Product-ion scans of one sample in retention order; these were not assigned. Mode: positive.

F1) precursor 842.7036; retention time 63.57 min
very strong (> 50 %):
842.6996
medium (4–15 %):
787.3470; 824.9049; 657.7651; 799.6393
weak (≤ 4 %):
731.1934; 823.7281; 559.5968; 560.6134; 769.8014; 737.4209; 719.7198; 797.3601; 184.1190; 395.2468; 659.5904; 586.4794; 818.7628; 614.7932; 825.6887; 334.1980; 785.4717; 468.2636; 549.4962; 796.4945

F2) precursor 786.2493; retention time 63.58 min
very strong (> 50 %):
645.5897; 479.5215; 184.0676; 622.8425; 533.4164; 605.7634; 503.6071; 727.7063
strong (15–50 %):
363.3082; 713.7620; 740.8450; 632.5726; 724.7909; 534.4177; 349.4189; 207.9361; 706.6346; 743.3583; 727.0216; 728.6346; 673.5195; 671.8118; 623.5610; 762.1984; 377.4612; 520.3478; 709.8293; 208.9852; 461.3574; 280.9694; 434.1624; 768.6696; 757.6805; 769.3547; 232.2727
medium (4–15 %):
234.9977

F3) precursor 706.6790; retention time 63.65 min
very strong (> 50 %):
184.0729
strong (15–50 %):
580.3621
medium (4–15 %):
264.2687; 454.2218; 549.8239; 270.7758; 123.0360; 176.1356; 192.7873; 163.1726; 157.2002; 346.6522; 111.9884
weak (≤ 4 %):
313.2489; 386.4104; 215.1818; 379.9485; 91.0917; 411.0821; 139.1208; 150.1735

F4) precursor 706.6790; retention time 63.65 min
very strong (> 50 %):
580.4852
strong (15–50 %):
581.4939; 688.8022; 579.4832; 689.6654
medium (4–15 %):
454.4384; 609.8507; 497.4729; 367.2719; 632.5970; 453.3277; 583.0499; 184.0444; 399.8098; 635.0427; 455.6743; 664.6975; 534.7653; 647.4559; 409.3889; 577.6848; 327.1194; 517.4507; 443.1934; 507.4806; 241.0594; 421.3035; 671.7079
weak (≤ 4 %):
211.0851; 519.4022; 395.4731; 342.0702; 408.3463; 523.5619; 486.2682; 341.4181

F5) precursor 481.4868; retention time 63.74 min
very strong (> 50 %):
427.4442
strong (15–50 %):
426.4391
medium (4–15 %):
407.4399; 406.4298; 425.4515
weak (≤ 4 %):
409.4744; 388.4313; 390.4666; 408.4224; 229.2291

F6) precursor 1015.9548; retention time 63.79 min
very strong (> 50 %):
630.3798; 997.9323
strong (15–50 %):
631.6619; 734.5780; 720.5000; 723.5443; 968.3392; 836.0115; 651.5502; 783.8011; 880.9288; 781.9586; 998.8486; 956.6942; 822.7153; 608.3413; 278.3010; 898.1212
medium (4–15 %):
957.5845; 982.4664; 958.9034; 776.5344; 800.3926; 942.0438; 579.6008; 636.4423; 404.2997; 996.9890; 705.4672; 394.2479; 744.4906; 955.8809; 928.6187; 431.2757; 735.4598; 981.1443

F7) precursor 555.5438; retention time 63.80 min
very strong (> 50 %):
387.2717; 537.4567; 499.3380; 463.1989; 483.5855
strong (15–50 %):
485.5589; 283.1880; 453.3724; 229.2271; 241.1501; 525.7292; 527.5419; 505.4761; 501.4578; 451.9499; 320.9033; 335.3564
medium (4–15 %):
457.6847; 252.2510; 265.2013; 519.6949; 371.7108; 261.2001

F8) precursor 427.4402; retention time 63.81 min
very strong (> 50 %):
357.3713; 343.3277; 314.2796; 407.4148; 315.3750; 301.3145; 286.2455; 287.1909
strong (15–50 %):
271.2727; 244.2434; 300.3398; 229.2765; 259.1555; 355.3253; 202.2077; 328.3421; 233.1962; 192.1579; 272.2047; 217.1631; 266.2483; 391.4411; 164.0617; 163.0683; 245.2432; 269.2054; 206.1117; 231.2316; 370.3960; 216.1981; 220.0353; 230.2478; 237.2180; 273.2312; 140.0580; 342.3632

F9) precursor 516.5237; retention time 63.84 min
very strong (> 50 %):
223.0731; 461.3424; 323.2681; 270.9930; 457.4703; 498.5222; 328.9226; 246.9732
strong (15–50 %):
487.4380; 330.3143

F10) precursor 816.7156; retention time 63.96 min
very strong (> 50 %):
654.6932
strong (15–50 %):
653.7056
medium (4–15 %):
675.7373; 631.5519; 184.0188; 652.6478; 798.7322; 718.6172
weak (≤ 4 %):
773.4998; 636.8364; 799.6597; 636.0499; 655.9849

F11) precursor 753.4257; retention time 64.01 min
very strong (> 50 %):
379.3466
strong (15–50 %):
361.3735; 736.2954; 339.9807
weak (≤ 4 %):
734.7524; 392.3876; 379.9516; 393.3611; 694.5844; 265.2867

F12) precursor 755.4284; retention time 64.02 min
very strong (> 50 %):
379.4207; 695.4877; 737.4523
strong (15–50 %):
361.2825; 738.2845; 696.5535; 697.4363; 392.3209; 711.5912; 362.4133; 592.8761; 574.6875; 381.3016; 739.3557; 657.6815
medium (4–15 %):
712.5977; 708.7705; 339.8810; 575.5217; 656.7461; 548.3374; 250.2095; 327.3503; 576.1511; 736.3264; 569.4244; 719.5044; 358.2384; 481.4312; 655.5939; 279.1381; 465.4184; 568.0400; 456.5286; 182.1302; 159.1298

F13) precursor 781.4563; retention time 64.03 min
very strong (> 50 %):
601.7388
strong (15–50 %):
738.5935; 673.5906
medium (4–15 %):
603.7590; 749.6746; 596.5262; 668.4304; 619.5665; 613.2141; 600.8126; 475.5144; 439.4437; 558.6243; 661.4977; 602.8253; 618.6130; 657.9811; 437.2751; 763.6877; 291.0611; 607.7250
weak (≤ 4 %):
723.5874; 264.2304; 479.8181; 727.3896; 471.4362

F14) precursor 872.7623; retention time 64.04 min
very strong (> 50 %):
872.7534
strong (15–50 %):
598.4510
medium (4–15 %):
854.8724; 837.0027; 753.7816; 504.2356; 785.5620; 274.9435; 513.3501; 511.5294
weak (≤ 4 %):
592.3901; 561.2836; 184.0381; 851.3920; 311.3599; 855.6332; 685.8367; 466.5463; 599.5515; 748.8071; 840.3837; 494.1809; 620.6470; 611.5223; 535.3483; 514.5295; 589.6070; 839.5834; 591.4548; 808.5118; 628.5647; 632.5863; 665.5527; 506.5242; 470.4535; 689.6772

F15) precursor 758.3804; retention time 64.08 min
very strong (> 50 %):
367.3200; 758.3814; 184.0729
strong (15–50 %):
369.3354; 392.2909
medium (4–15 %):
339.2902; 395.3518; 294.3169; 299.0597; 146.9814; 390.2751; 359.0221; 149.0441; 423.4196; 95.0854; 97.1009; 267.8690; 653.6290; 281.0499
weak (≤ 4 %):
753.4499; 686.1271; 607.2230; 350.0399; 95.8964; 314.1225; 202.7796; 323.9119; 472.2668

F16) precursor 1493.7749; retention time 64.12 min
very strong (> 50 %):
897.4590; 871.4424
strong (15–50 %):
623.5264; 597.4839
medium (4–15 %):
895.4454; 921.5587; 896.5602; 872.4810; 847.4775; 853.4911; 873.6127; 879.4910
weak (≤ 4 %):
898.2622; 337.1956; 647.6858; 621.4774; 311.3696; 573.5866; 622.5703; 599.5095; 894.4697; 899.4373; 598.4427; 1207.6271

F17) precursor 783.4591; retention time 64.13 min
very strong (> 50 %):
184.0728
strong (15–50 %):
740.5594; 164.0077
medium (4–15 %):
185.0763; 120.9657; 146.9816; 600.5039; 620.6069
weak (≤ 4 %):
264.2681; 724.5037; 308.3030; 145.9966; 471.2739; 94.9046; 578.5243; 301.8118; 741.4069; 732.1590; 179.8601; 152.1881; 656.3381; 183.7864; 750.1857; 315.0913; 252.7623; 502.5562

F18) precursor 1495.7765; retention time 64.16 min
very strong (> 50 %):
274.9687
medium (4–15 %):
256.9576; 624.5063; 597.4874; 598.4904; 311.2562; 337.2736; 623.5020; 1297.5291; 275.9721; 203.1794; 312.2609; 91.0547; 95.0853; 121.1007; 176.9917; 184.0725
weak (≤ 4 %):
119.0851; 338.2717; 133.1007; 109.1015; 1268.8517; 195.0018; 107.0849; 269.9308; 779.1174; 1097.9995; 814.4837; 117.0694; 352.2612; 1260.8561; 836.1260; 190.8726; 464.0809; 111.1466; 1058.1624

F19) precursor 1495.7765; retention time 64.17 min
very strong (> 50 %):
898.4375; 872.4541; 897.4889; 871.4543
strong (15–50 %):
624.5366; 899.4320; 598.5261; 623.5560; 873.4635; 597.4789
medium (4–15 %):
854.5469; 599.4845; 625.5786; 896.6146; 922.4700; 337.2267; 880.5176
weak (≤ 4 %):
848.5422; 874.5129; 853.4629; 879.5106; 921.6182; 311.2239; 338.2444; 847.4951; 1477.0734; 648.5444; 881.5060; 1214.8219

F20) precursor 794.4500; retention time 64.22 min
very strong (> 50 %):
614.5983; 264.2790
strong (15–50 %):
632.7853
medium (4–15 %):
616.9381; 775.6715; 603.1782; 751.6312; 777.5135; 348.4079; 598.6473
weak (≤ 4 %):
735.6494; 607.4751; 696.5106; 651.6132; 519.7437; 454.0514; 349.4125; 653.7584; 293.7910; 462.4794; 412.1230; 571.3235; 292.3455; 320.3639

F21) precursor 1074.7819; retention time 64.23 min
very strong (> 50 %):
764.6128
strong (15–50 %):
746.6102; 550.4617; 568.4266; 1056.7211; 790.5751
medium (4–15 %):
768.5826; 891.8679; 819.3120; 1026.8732; 1027.7699; 793.5156; 911.0107; 470.8848; 734.5596; 1038.8411; 749.3070; 1000.9692; 845.4381; 500.6516; 394.1801; 859.8792
weak (≤ 4 %):
985.0187; 493.6656; 875.6497; 1039.6603; 905.7823; 1057.9763; 791.4178; 464.4326; 778.3132; 488.3438; 420.2859; 724.7236; 792.0708; 818.2302

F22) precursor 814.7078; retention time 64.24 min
very strong (> 50 %):
184.0729
strong (15–50 %):
673.5145; 207.9975
medium (4–15 %):
164.0080; 120.9660; 424.3865; 634.6461; 651.5306; 423.3855; 425.3880
weak (≤ 4 %):
185.0769; 209.0015; 95.0854; 771.4847; 397.3563; 210.0021; 254.2778; 717.6222; 102.9285; 479.2675; 222.1312; 101.1400; 230.9523; 230.2364; 683.6039; 500.9906; 255.1711; 182.1153; 167.0679

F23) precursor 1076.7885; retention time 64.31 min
very strong (> 50 %):
766.6348; 426.2960; 1058.9387; 765.5586; 748.5878
strong (15–50 %):
470.4778; 551.3131; 568.4431; 552.3438; 569.4197; 672.5231; 792.5791; 747.6139; 1015.9025; 725.6476; 498.2940; 570.3763; 950.0566; 751.8977; 746.6195; 451.4842; 930.8120; 602.5568; 600.8801; 1040.1548; 1031.9238; 474.2580; 450.5172; 947.6243; 790.5361; 454.6985; 769.7906; 851.2318; 499.5960; 597.5817
medium (4–15 %):
723.7944

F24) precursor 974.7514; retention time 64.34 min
very strong (> 50 %):
956.9613; 918.9539
strong (15–50 %):
655.5081; 928.8760; 959.2747; 654.6041; 958.3097; 919.6375; 663.6356; 665.1195; 646.7480; 689.6309; 918.0055; 837.7880; 563.3743; 955.9133; 304.0359; 928.1459; 532.6700; 651.6501
medium (4–15 %):
942.6750; 939.2706; 946.8724

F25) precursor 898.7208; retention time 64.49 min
very strong (> 50 %):
183.9819
medium (4–15 %):
624.6761; 880.8827; 843.5243; 757.5674; 880.0111; 838.5363; 634.7999; 619.3093; 811.1587; 715.9778
weak (≤ 4 %):
855.3807; 733.0331; 714.7308; 504.4737; 713.6370; 812.2095; 837.4266; 625.7647; 836.0192; 614.2843; 208.0394; 615.7571; 798.7017; 828.2012; 787.6426; 740.9087; 337.3761; 448.3968; 870.1509; 783.8119; 768.0413; 841.6279; 522.3510; 840.5784; 616.6870

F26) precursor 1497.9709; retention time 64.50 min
very strong (> 50 %):
898.5264; 873.4689; 874.4861; 899.4845; 897.5482
strong (15–50 %):
900.5916; 872.5886; 599.5566; 600.5908; 901.5538; 624.5676; 1479.9597; 875.3990; 625.5211; 623.6136; 924.5989; 626.6064; 871.5347; 598.4554
medium (4–15 %):
601.6581; 880.5084; 650.5361; 896.4934; 876.0129; 923.6647; 573.4449; 881.4010; 1033.7332; 1196.1500; 856.5399; 855.5603; 925.7229; 761.9992; 337.3494; 575.4294; 847.7726

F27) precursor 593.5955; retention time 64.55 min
very strong (> 50 %):
593.5905
strong (15–50 %):
575.5723; 310.3728
medium (4–15 %):
327.3976; 563.2479; 519.4508; 501.4762; 267.1670; 548.5532; 591.2469; 521.6733
weak (≤ 4 %):
485.2520; 549.6011; 201.0044; 505.3467; 517.3785; 342.1818; 507.5149; 537.5278; 561.6104; 547.4211; 289.2980; 576.6909; 337.3669; 456.3833; 466.5302; 451.5411; 365.3980; 528.5187; 236.1476; 237.1496; 380.4404; 421.2466; 511.5326; 394.9630; 479.3111

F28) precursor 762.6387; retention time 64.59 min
very strong (> 50 %):
184.0144; 621.5936
strong (15–50 %):
704.8318; 726.8732; 368.0870; 323.3047; 495.9647; 690.0356
medium (4–15 %):
579.5231; 690.7249; 616.4836; 381.0458; 743.9420; 281.1511; 269.0680; 509.2171; 524.3904; 497.3508

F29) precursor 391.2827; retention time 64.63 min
very strong (> 50 %):
294.2787
medium (4–15 %):
363.2842; 211.0338; 113.1490
weak (≤ 4 %):
279.0870; 344.3790; 152.9887; 333.1682; 285.2859; 195.0909; 143.1654; 167.0965; 148.9341

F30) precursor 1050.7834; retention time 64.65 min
very strong (> 50 %):
764.6815; 526.4216
strong (15–50 %):
746.6696; 1032.9597; 766.6276
medium (4–15 %):
446.4171; 544.5994; 725.5175; 631.6536; 995.0170; 992.0494; 630.9825; 586.6145; 993.1315; 987.9867; 876.4667; 961.7953; 604.7582; 690.6233; 794.5123; 896.0408; 867.7823; 406.1570; 605.6489; 1015.0735; 424.1960; 745.4423; 432.1787; 549.5900; 471.4726; 724.4412; 399.3368; 964.5900; 495.5490; 979.1144; 767.7107

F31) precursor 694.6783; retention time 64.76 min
very strong (> 50 %):
677.6676; 636.6700; 676.6787
strong (15–50 %):
618.7177; 621.7567; 649.6196; 438.5146; 579.6212
medium (4–15 %):
412.4622; 297.3327; 622.6754; 631.5805; 658.6393; 597.4539; 309.3759; 659.7480; 424.4698; 281.2434; 651.6470; 385.3152; 293.2750; 241.2830; 635.8011; 524.7716; 607.4212; 507.4927; 313.2743; 426.5114; 383.2912; 173.1619; 595.6765
weak (≤ 4 %):
540.4424; 311.3132; 379.4292; 551.6903; 521.4405

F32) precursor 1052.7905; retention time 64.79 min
very strong (> 50 %):
1034.9178; 894.8293
strong (15–50 %):
939.2812; 766.5453; 965.2166; 814.5797; 527.5010; 418.3742; 1007.5847; 690.6230; 748.7501; 628.6218; 978.5648; 869.8877; 526.5126; 401.4306; 920.8074; 985.7032; 993.5369; 1037.3960; 765.4700; 751.8158; 782.4070; 1008.8042; 726.9587; 994.9684; 595.6223; 691.9620; 746.3951; 780.7999; 768.0691; 965.9789; 452.0218; 729.6167; 1036.0837; 728.5391

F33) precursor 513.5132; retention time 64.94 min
very strong (> 50 %):
495.5864
strong (15–50 %):
457.4334; 479.5295; 237.1740; 360.3714; 453.4381; 415.4497; 363.6919; 345.1537; 388.2953; 434.1471; 293.0869
medium (4–15 %):
458.2269; 425.1757; 429.4220; 174.9355; 477.3576; 323.1659; 334.2884; 142.0987
weak (≤ 4 %):
428.2324; 485.2235

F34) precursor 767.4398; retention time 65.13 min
very strong (> 50 %):
605.5735; 587.5653; 749.8124; 669.8789
strong (15–50 %):
586.6949; 651.5867; 695.6989; 748.7922; 613.6682; 455.5338; 590.0775; 265.1763; 440.4077; 608.4928; 184.0108
medium (4–15 %):
575.5385; 599.6053; 483.1264

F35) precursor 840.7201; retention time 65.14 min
very strong (> 50 %):
822.7080; 655.5728
strong (15–50 %):
777.7115; 781.7803; 553.5295
medium (4–15 %):
660.8997; 742.6808; 581.6000; 297.2592; 677.6543; 208.0234; 678.6584; 539.5585; 781.0367; 753.7664; 483.5015; 823.6797; 564.6168; 525.6063; 793.4756; 699.6541; 656.3943; 469.6834; 456.2506; 504.6873
weak (≤ 4 %):
385.3549; 283.2668; 658.6953; 647.1907; 795.8029; 633.7695; 735.8188; 325.3614; 535.6700; 679.7119; 240.1746

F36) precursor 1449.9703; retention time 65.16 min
very strong (> 50 %):
850.4052
strong (15–50 %):
876.5392; 848.5293; 847.5742; 599.5366; 875.5396; 873.5465; 851.4125; 577.8262; 602.5983; 852.5790; 1414.3561; 798.7266; 513.5838; 877.5535; 1397.1707
medium (4–15 %):
797.4436; 574.4246; 573.6375; 1351.3894; 901.2972; 826.7806; 841.6196; 849.5182; 822.4579; 1059.5786; 898.5211; 874.7052; 900.5382; 1430.9733; 576.5699; 601.6611; 1384.5758; 600.6101; 859.4901; 598.7725

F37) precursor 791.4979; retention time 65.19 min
very strong (> 50 %):
435.4350
strong (15–50 %):
417.4128; 650.6930; 773.6520
medium (4–15 %):
774.5669; 748.6801; 321.8107; 311.1658; 184.0807; 251.2377; 735.8031; 332.9914; 606.6401
weak (≤ 4 %):
211.0862; 277.2029; 683.8837; 693.6033; 771.6344; 237.2712; 185.0557; 651.5859; 732.4966; 416.4925; 281.2635; 181.1348; 669.6892; 701.6259; 754.7179; 671.7128; 186.0616; 366.3331; 371.0057; 605.5433; 472.3869

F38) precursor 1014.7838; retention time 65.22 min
very strong (> 50 %):
630.5541
strong (15–50 %):
996.8452
medium (4–15 %):
996.1495; 635.5435; 997.8499
weak (≤ 4 %):
550.5920; 385.4042; 631.8211; 631.1641; 607.6102; 969.0793; 890.8353; 822.5884; 547.4684; 920.1250; 603.5126; 587.5217; 733.8882; 388.2709; 279.1935; 937.0854; 952.0048; 402.4210; 955.8672

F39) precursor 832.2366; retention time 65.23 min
very strong (> 50 %):
355.0693
strong (15–50 %):
221.0839; 299.0612; 149.0446; 281.0504; 285.0089; 359.0281; 415.0358; 239.0944; 184.0730; 225.0425; 341.0172
medium (4–15 %):
400.9829; 344.9762; 167.0553; 429.0889; 418.9954
weak (≤ 4 %):
266.9988; 207.0320; 295.1004; 147.0653; 326.9665; 711.9843; 649.5065; 114.9471; 227.0184; 268.9798; 373.0813; 209.0122

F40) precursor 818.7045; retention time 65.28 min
very strong (> 50 %):
738.6328; 781.9788; 478.0673; 746.5358; 565.4680; 760.5964; 705.7244; 800.9573
strong (15–50 %):
396.9865; 763.8412; 709.3126; 549.4537; 464.4658; 567.1975; 550.6313; 802.6534; 658.4305; 801.8940; 451.4731; 321.2815; 609.3198; 409.7194; 694.5449
medium (4–15 %):
580.4641

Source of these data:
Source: Mus musculus
Mass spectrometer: LTQ Orbitrap Velos
Method: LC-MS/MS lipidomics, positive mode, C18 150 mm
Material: brain cortex
Extract: MPLEx chloroform/methanol, lipid phase
Time: 6 days
Treatment: mock (PBS)
Strain: C57BL/6J
Dataset: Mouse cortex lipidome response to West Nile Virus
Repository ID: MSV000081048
